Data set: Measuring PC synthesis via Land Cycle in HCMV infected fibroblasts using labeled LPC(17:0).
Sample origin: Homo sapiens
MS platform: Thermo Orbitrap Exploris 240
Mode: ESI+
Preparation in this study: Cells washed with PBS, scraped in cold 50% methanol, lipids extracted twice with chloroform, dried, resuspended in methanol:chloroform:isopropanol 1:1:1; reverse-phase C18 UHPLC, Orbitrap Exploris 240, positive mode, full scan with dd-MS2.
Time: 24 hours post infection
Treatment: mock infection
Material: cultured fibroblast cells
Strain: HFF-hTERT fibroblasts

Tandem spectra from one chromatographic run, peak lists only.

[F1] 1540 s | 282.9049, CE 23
228.9689	999
72.9117	184
200.9734	171

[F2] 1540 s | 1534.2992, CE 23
228.9733	999
228.9578	802
202.0891	495
1272.2830	364
155.2927	320
430.9531	318
227.7443	317
1299.1716	308
220.9960	299
263.9028	294
179.4288	268

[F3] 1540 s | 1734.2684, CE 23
1549.1495	999
893.1660	964
187.8996	906
500.0430	863
416.6283	728

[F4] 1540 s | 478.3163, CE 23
202.0658	999
277.1739	467
194.9004	432
160.9917	421
302.9416	417

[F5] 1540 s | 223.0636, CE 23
223.0636	999
138.0796	149
186.2297	145

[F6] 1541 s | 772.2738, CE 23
202.0891	999
80.9479	644
93.0518	521
154.9824	512
182.1936	509
88.9783	501
725.7651	493

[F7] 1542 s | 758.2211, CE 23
299.0616	999
429.0880	544
503.1069	531
355.0702	374
359.0283	366
281.0510	359
415.0363	345
221.0845	179
239.0956	161
225.0435	122
295.1027	112
149.0449	93
758.2197	79
202.0889	75
341.0183	74
424.2465	49
167.0553	48
228.9697	47
109.1323	45
231.0387	44

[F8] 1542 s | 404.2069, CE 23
228.9657	999
292.0974	164
153.1284	154
243.8101	149
138.0536	134

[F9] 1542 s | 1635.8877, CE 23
228.9742	999
228.9581	895
202.0893	440
1021.1525	370
266.7436	314
1181.3751	279
385.6066	276
223.6742	263
704.8858	260
1441.7430	252
548.6885	250
1009.0056	241
151.5535	236

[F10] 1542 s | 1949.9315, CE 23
202.0892	999
1452.8356	653
1236.9189	616
463.0294	601
255.8741	580
826.8430	566
411.7560	557
152.1207	542
342.3315	528
870.9731	525
192.9581	523
1474.6445	520
253.6268	508
156.1225	502
352.7186	491
345.4090	491

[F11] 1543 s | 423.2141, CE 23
423.2139	999
202.0892	117
88.9782	70
68.0695	63
94.1147	60
303.8263	59

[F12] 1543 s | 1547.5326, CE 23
150.9707	999
228.9636	986
1347.0978	979
300.8505	925
461.2830	910
205.1969	840
358.8053	828
167.0932	788
